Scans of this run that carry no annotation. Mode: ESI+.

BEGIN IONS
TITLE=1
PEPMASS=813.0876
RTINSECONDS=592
99.083 33
117.092 63
175.135 39
186.127 57
226.954 35
233.177 35
313.201 37
371.242 31
389.251 64
447.295 100
448.297 39
505.334 72
563.382 82
564.381 34
621.421 77
679.464 77
680.473 39
737.501 53
738.507 37
795.539 65
796.560 31
809.868 45
END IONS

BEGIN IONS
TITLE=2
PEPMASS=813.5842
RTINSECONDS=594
117.093 50
157.107 48
175.134 68
186.124 37
226.952 51
313.204 41
337.105 36
389.253 56
409.274 46
438.290 58
447.295 92
505.339 100
563.381 75
564.379 39
621.421 56
679.460 75
680.481 40
737.505 98
795.557 58
796.552 38
810.198 40
811.516 44
END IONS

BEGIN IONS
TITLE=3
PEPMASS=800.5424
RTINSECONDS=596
117.092 4
175.131 3
186.127 3
226.953 6
389.255 4
409.274 3
438.295 5
438.792 5
447.298 3
467.310 5
496.332 6
505.339 4
525.359 5
554.383 3
554.870 4
563.373 3
583.402 4
737.509 4
796.547 3
797.547 5
798.558 3
800.542 100
END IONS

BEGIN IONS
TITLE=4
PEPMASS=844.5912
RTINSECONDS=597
117.092 1
226.952 2
447.296 1
800.531 1
802.890 2
803.224 4
803.564 3
803.893 2
815.560 4
816.068 4
825.793 2
826.041 2
840.581 2
840.853 2
841.199 3
841.584 4
841.922 7
842.256 5
842.584 3
842.926 2
843.067 1
844.588 100
END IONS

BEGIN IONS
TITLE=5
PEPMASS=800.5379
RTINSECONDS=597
157.124 3
226.954 3
380.250 4
389.255 4
409.272 5
438.291 4
438.800 4
447.297 4
467.315 3
496.333 6
496.833 4
525.350 4
554.869 3
583.395 5
612.423 3
679.457 3
737.509 6
795.543 5
797.180 8
797.540 6
797.849 4
800.541 100
END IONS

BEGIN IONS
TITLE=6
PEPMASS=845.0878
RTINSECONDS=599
117.091 1
226.954 1
389.252 1
447.297 1
505.337 1
563.384 1
621.423 1
679.469 1
737.516 1
802.897 1
803.228 1
815.569 1
819.882 1
820.213 1
841.583 1
841.926 2
842.253 2
842.585 2
843.577 3
845.090 100
END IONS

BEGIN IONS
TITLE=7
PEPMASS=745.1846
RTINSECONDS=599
226.951 5
262.253 9
265.966 4
467.309 3
562.527 3
712.230 3
712.716 3
725.494 9
725.841 14
726.169 8
726.825 6
729.875 4
741.497 16
741.578 7
741.829 28
742.168 19
742.411 4
742.500 13
742.583 4
742.820 6
743.514 5
745.184 100
END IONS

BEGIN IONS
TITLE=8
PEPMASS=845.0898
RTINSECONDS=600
447.297 1
505.339 1
563.380 1
621.426 1
679.459 1
737.504 1
802.886 1
803.228 1
803.559 1
841.590 1
841.924 1
842.260 1
843.579 4
845.089 100
END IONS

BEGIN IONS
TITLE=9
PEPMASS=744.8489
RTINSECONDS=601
158.963 4
226.955 9
262.255 25
263.255 4
265.967 9
280.262 4
544.512 8
545.513 5
562.526 4
712.228 5
725.502 5
725.582 4
725.844 10
726.186 4
741.501 25
741.585 10
741.827 43
742.167 27
742.499 15
742.587 4
742.838 6
744.851 100
END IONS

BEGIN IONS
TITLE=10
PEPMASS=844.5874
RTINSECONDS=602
186.128 1
447.295 1
505.332 1
563.381 1
621.421 1
679.461 1
737.505 1
841.589 1
841.915 1
844.587 100
END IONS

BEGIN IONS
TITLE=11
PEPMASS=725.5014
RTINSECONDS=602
158.967 4
216.920 4
226.952 11
690.203 7
690.451 8
711.972 13
712.218 11
712.450 5
712.722 7
722.492 8
722.977 35
723.228 36
723.419 4
723.480 41
723.730 18
723.802 5
723.979 17
725.502 100
END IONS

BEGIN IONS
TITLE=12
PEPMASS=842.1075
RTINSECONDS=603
87.046 34
117.092 61
157.105 58
175.134 43
186.125 49
226.953 100
233.179 40
362.923 43
389.253 73
430.912 35
447.297 87
505.337 92
563.376 57
621.424 91
679.463 65
680.465 43
737.502 78
795.550 42
819.548 35
819.883 78
839.572 64
840.587 50
END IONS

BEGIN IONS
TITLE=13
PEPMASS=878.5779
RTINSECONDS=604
226.955 5
843.571 4
844.094 3
844.588 100
844.968 3
845.089 98
845.481 2
845.592 64
846.098 19
846.592 5
847.103 3
875.232 3
878.581 6
END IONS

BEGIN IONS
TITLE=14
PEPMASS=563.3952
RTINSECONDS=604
90.977 18
117.093 11
158.966 41
175.133 5
226.953 100
351.227 6
438.288 6
438.787 4
447.295 7
467.317 5
505.337 4
560.518 6
560.701 4
561.401 12
END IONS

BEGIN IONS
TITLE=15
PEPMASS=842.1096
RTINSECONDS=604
117.092 43
157.106 44
175.137 43
226.954 100
233.176 34
362.930 42
389.254 65
430.915 52
447.294 78
505.338 67
563.378 81
564.390 32
621.419 77
679.460 66
737.505 52
795.545 38
819.874 44
820.224 30
820.546 33
822.570 28
839.575 58
840.574 36
END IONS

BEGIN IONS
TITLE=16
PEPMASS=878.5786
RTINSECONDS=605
226.952 3
843.580 4
844.075 2
844.586 100
845.089 91
845.592 55
846.094 21
846.597 6
874.606 2
875.109 3
875.220 3
875.894 2
END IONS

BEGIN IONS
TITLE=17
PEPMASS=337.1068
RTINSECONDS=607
335.187 13
337.106 100
END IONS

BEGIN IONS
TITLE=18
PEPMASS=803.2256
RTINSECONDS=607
186.124 1
226.952 2
380.248 1
409.271 1
438.288 1
467.314 1
496.332 2
496.828 1
505.334 1
525.352 2
679.456 1
744.845 1
770.773 1
771.007 1
771.260 1
795.544 1
799.529 1
799.857 1
800.542 1
801.541 1
801.605 1
803.225 100
END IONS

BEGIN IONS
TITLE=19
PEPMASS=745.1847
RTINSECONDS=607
175.132 1
226.952 5
265.964 2
313.201 2
380.249 1
438.292 2
621.422 1
725.490 1
725.843 1
726.174 2
726.983 2
727.238 2
741.504 5
741.585 2
741.824 5
742.165 5
742.507 4
742.840 1
742.976 2
743.469 1
743.549 1
745.184 100
END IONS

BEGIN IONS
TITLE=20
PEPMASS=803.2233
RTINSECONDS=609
158.963 1
226.954 2
265.964 1
409.268 1
438.295 1
439.293 1
467.311 2
496.334 1
525.853 1
554.377 1
583.397 1
583.902 1
679.463 1
737.514 1
745.526 1
795.541 1
799.521 1
800.192 1
800.517 1
801.506 1
801.546 1
803.225 100
END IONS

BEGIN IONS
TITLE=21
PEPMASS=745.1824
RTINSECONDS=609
226.953 4
265.964 3
380.245 1
389.251 1
467.312 1
496.332 1
563.365 1
621.425 1
712.218 1
725.497 1
726.167 1
726.479 2
726.731 2
726.995 1
741.491 2
741.827 1
742.163 2
742.489 1
742.975 1
743.472 2
743.574 1
745.184 100
END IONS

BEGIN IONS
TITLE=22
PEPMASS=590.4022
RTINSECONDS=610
90.977 3
142.938 7
216.924 2
226.952 3
252.880 2
320.872 2
570.725 5
587.553 17
588.408 3
588.555 7
590.404 100
END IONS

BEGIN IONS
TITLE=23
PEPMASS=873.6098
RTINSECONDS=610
117.096 1
129.990 1
158.967 1
216.925 1
226.954 3
505.334 1
737.522 1
803.231 1
803.559 1
840.046 1
844.586 6
845.092 3
845.580 1
853.574 1
853.903 2
854.245 1
854.586 1
869.589 1
871.126 1
871.594 1
872.109 1
873.611 100
END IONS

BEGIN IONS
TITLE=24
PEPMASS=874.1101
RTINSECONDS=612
226.951 1
389.250 1
447.294 1
505.337 1
563.380 1
621.419 1
844.583 1
845.089 1
853.571 1
853.914 1
854.232 1
871.584 1
872.600 5
874.109 100
END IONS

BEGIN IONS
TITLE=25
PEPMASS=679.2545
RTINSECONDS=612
158.967 4
216.923 3
226.953 7
337.108 50
338.108 10
365.138 100
366.142 21
367.146 6
676.465 3
676.685 2
676.830 3
676.978 2
677.236 3
677.448 6
END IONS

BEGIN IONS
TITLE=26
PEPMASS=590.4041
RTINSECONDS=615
142.940 1
389.258 1
447.296 1
505.336 1
563.378 1
587.551 2
588.557 1
590.405 100
END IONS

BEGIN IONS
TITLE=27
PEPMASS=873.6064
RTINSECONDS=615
175.133 1
226.954 1
447.294 1
505.338 1
563.382 1
621.421 1
679.464 1
737.506 1
795.547 1
873.609 100
END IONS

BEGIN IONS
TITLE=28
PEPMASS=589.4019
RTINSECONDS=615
117.094 8
142.939 8
158.969 6
371.244 6
389.253 15
438.292 13
447.300 8
467.313 6
496.333 6
505.340 9
563.382 13
587.551 35
589.398 100
END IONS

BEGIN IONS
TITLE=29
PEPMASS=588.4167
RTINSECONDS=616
90.975 41
129.989 42
157.106 32
158.966 35
175.131 44
216.924 100
226.956 83
331.221 33
389.251 48
447.298 73
505.336 52
563.380 55
585.878 43
588.414 35
END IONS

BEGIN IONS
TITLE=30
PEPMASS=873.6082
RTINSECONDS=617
447.295 1
505.338 1
563.376 1
621.422 1
679.459 1
737.504 1
873.609 100
END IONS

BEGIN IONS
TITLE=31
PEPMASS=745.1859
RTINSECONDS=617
117.090 1
158.968 1
226.953 1
265.965 2
389.252 1
409.270 2
438.282 1
438.795 1
447.295 1
467.314 2
496.335 1
525.350 1
563.385 1
621.419 1
679.463 1
726.482 1
726.732 2
726.979 1
727.224 1
737.512 1
743.471 1
745.185 100
END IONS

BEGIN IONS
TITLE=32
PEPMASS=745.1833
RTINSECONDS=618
226.955 1
265.962 1
389.257 1
409.266 1
438.291 1
467.308 1
496.334 2
505.345 1
525.362 1
554.374 1
621.416 1
679.464 1
697.486 1
726.465 1
726.720 1
726.970 1
727.229 1
737.512 1
741.490 1
743.497 1
743.535 1
745.184 100
END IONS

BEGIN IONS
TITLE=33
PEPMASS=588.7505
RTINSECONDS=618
90.978 48
158.964 69
175.137 61
216.925 54
226.955 85
331.210 50
389.253 100
409.264 45
438.800 54
447.297 82
496.334 51
505.331 48
563.379 52
585.872 49
END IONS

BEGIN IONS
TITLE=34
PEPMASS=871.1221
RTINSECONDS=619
99.082 26
117.092 51
157.106 68
175.132 32
186.127 54
206.144 30
215.146 44
226.953 57
389.258 47
447.297 55
505.334 62
563.380 75
621.418 89
679.459 83
737.501 58
795.547 48
796.546 28
868.245 75
868.579 100
868.906 76
869.242 38
869.582 26
END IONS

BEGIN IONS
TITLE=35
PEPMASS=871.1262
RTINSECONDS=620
117.093 34
175.134 36
215.148 41
226.955 100
331.228 39
389.254 54
447.294 65
505.334 53
563.380 63
621.419 66
679.462 65
737.498 58
795.547 41
822.561 32
822.905 37
824.223 28
853.573 31
853.900 37
868.252 54
868.578 94
868.917 99
869.241 34
END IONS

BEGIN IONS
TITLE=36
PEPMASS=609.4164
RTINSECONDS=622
90.977 3
129.990 4
158.964 2
197.977 3
200.951 2
226.954 4
265.968 2
337.106 2
590.061 4
590.406 6
590.740 3
607.418 2
607.910 6
609.418 100
END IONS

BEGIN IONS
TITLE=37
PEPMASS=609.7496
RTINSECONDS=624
90.978 2
129.988 1
132.990 2
158.967 1
226.956 1
337.111 1
505.335 2
590.076 2
590.400 2
590.735 1
607.916 5
608.163 2
609.752 100
END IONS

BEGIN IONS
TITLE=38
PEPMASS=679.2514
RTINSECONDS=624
216.924 2
226.954 3
337.107 49
338.109 9
365.138 100
366.145 24
367.138 3
660.434 4
660.687 7
660.940 3
676.484 4
677.511 16
END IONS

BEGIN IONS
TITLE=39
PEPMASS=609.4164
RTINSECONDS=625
90.977 1
129.990 1
142.940 1
158.963 1
175.134 1
226.955 2
265.966 1
337.107 1
389.258 1
447.272 1
467.319 1
590.066 1
606.428 1
607.470 1
607.913 2
609.418 100
END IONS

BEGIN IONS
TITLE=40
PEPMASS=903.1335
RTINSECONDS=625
175.135 1
226.952 3
362.927 1
430.918 2
447.293 1
505.342 1
679.464 1
737.493 1
744.863 1
795.579 1
873.616 1
874.120 1
874.615 1
899.638 1
899.966 1
900.301 1
900.629 1
901.281 1
901.622 7
903.132 100
END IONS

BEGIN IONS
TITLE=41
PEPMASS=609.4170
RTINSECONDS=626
129.989 1
158.965 1
200.953 1
226.955 1
265.964 1
337.110 1
447.295 1
505.340 1
607.912 1
609.417 100
END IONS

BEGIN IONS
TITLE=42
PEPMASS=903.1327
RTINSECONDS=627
226.955 2
362.927 1
389.252 1
430.916 1
447.293 1
563.374 1
621.418 1
679.473 1
737.504 1
853.590 1
899.958 1
900.641 1
901.286 1
901.623 5
903.131 100
END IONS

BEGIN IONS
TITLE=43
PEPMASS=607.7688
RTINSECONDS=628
117.090 30
129.988 88
158.968 48
186.129 24
197.978 42
200.950 30
226.952 65
265.964 100
337.108 26
389.254 25
438.297 25
447.298 57
467.314 37
505.336 67
563.380 36
605.425 47
END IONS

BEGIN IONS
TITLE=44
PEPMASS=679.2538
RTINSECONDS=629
158.965 3
226.953 5
337.107 49
338.110 9
365.138 100
366.141 25
367.144 3
660.436 4
660.689 4
660.939 2
677.450 4
677.514 5
END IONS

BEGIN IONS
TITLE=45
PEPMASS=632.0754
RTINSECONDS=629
90.977 17
158.965 38
226.953 100
227.957 6
294.945 5
362.867 3
362.929 4
608.745 5
609.076 4
609.417 100
609.686 4
609.748 92
610.084 72
610.421 31
610.771 3
629.475 6
END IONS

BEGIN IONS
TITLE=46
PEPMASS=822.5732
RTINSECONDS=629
158.964 2
226.952 7
352.901 1
447.290 1
496.336 2
525.354 2
795.539 1
802.891 11
803.225 12
803.565 9
803.887 4
804.228 2
810.783 3
811.028 2
811.282 2
818.873 1
819.213 3
819.541 2
820.306 1
820.556 2
820.831 2
822.573 100
END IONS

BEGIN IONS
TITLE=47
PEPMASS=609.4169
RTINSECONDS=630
608.164 1
608.747 2
609.029 1
609.080 3
609.416 91
609.499 1
609.527 1
609.630 1
609.751 100
609.858 1
END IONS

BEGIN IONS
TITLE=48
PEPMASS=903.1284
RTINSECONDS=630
226.953 1
362.927 1
447.292 1
505.337 1
563.376 1
621.424 1
679.464 1
737.505 1
795.562 1
899.955 1
900.296 1
901.621 3
903.130 100
END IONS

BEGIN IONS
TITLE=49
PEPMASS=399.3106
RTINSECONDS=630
90.978 2
129.990 14
397.300 3
399.310 100
END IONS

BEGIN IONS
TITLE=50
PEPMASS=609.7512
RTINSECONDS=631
447.295 1
607.914 1
609.751 100
END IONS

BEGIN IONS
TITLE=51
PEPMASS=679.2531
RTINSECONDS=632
158.965 3
216.923 2
337.108 49
338.109 12
365.067 2
365.138 100
366.141 26
367.147 4
660.683 5
660.942 4
677.445 5
677.532 4
END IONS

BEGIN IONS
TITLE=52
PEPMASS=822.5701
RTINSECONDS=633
216.923 2
226.954 6
380.250 1
438.289 2
438.790 1
467.317 1
467.818 1
496.335 1
505.334 2
554.368 1
583.396 1
788.761 3
789.018 1
802.893 7
803.226 7
803.560 5
803.904 1
804.221 1
819.536 1
820.199 1
820.562 2
822.573 100
END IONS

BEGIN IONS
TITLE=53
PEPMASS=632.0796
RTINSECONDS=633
90.976 11
158.965 52
226.953 100
294.942 6
317.174 23
318.181 6
362.927 7
430.918 4
609.417 73
609.752 74
610.086 55
610.421 32
610.749 6
617.420 3
628.596 3
628.764 29
629.097 50
629.432 27
629.573 6
629.769 15
630.468 4
630.560 6
END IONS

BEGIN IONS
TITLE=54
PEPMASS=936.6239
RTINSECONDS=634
158.965 4
226.955 7
265.964 2
887.918 2
902.515 3
902.630 95
903.031 5
903.132 100
903.631 60
904.137 24
904.630 5
905.146 4
914.107 2
932.658 5
933.160 3
936.635 5
END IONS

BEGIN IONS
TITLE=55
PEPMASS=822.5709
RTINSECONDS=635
158.965 1
216.922 2
226.952 3
265.964 2
438.287 1
467.309 2
496.331 2
496.838 1
525.362 1
612.410 1
799.547 2
799.872 1
802.890 5
803.225 7
803.553 3
803.896 2
810.532 1
819.543 1
820.236 1
820.581 1
821.042 1
822.573 100
END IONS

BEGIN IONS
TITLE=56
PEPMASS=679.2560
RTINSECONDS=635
158.968 5
200.951 2
216.921 3
226.952 7
270.981 2
337.106 57
338.110 9
365.138 100
366.144 26
367.142 4
660.432 4
660.687 5
660.942 3
677.458 3
677.516 4
END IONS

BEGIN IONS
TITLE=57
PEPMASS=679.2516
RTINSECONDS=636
90.977 4
158.966 3
216.926 2
226.951 8
337.107 44
338.112 11
365.139 100
366.141 29
367.147 2
658.456 2
660.688 4
675.706 2
677.468 4
END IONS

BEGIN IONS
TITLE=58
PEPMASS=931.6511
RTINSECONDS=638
117.092 2
158.966 2
216.926 1
226.953 3
256.967 2
265.958 1
527.902 1
737.503 2
793.618 2
902.489 1
902.632 7
903.138 5
903.629 4
906.952 2
907.280 4
907.598 2
929.665 2
931.651 100
END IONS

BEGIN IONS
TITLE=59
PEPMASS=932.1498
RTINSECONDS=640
90.977 1
157.105 1
158.964 1
216.923 1
226.952 2
265.962 1
352.895 1
420.885 1
430.916 1
447.295 1
505.336 1
621.425 1
737.490 1
795.548 1
902.632 2
903.130 2
906.924 1
907.277 1
907.605 1
930.518 1
930.642 5
932.151 100
END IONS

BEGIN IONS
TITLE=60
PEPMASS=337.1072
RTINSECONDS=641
335.184 13
337.107 100
END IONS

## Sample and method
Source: Homo sapiens
MS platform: impact
Preparation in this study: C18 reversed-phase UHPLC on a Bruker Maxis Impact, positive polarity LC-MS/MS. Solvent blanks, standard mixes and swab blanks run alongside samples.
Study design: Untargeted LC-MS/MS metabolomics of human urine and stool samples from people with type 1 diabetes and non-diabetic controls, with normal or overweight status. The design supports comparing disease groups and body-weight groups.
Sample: method: C18 RP-UHPLC, positive mode, Bruker Maxis Impact; material: Urine
Data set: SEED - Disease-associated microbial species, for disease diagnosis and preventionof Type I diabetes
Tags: SEED Grants, GNPS, Metabolomics, Type 1 Diabetes
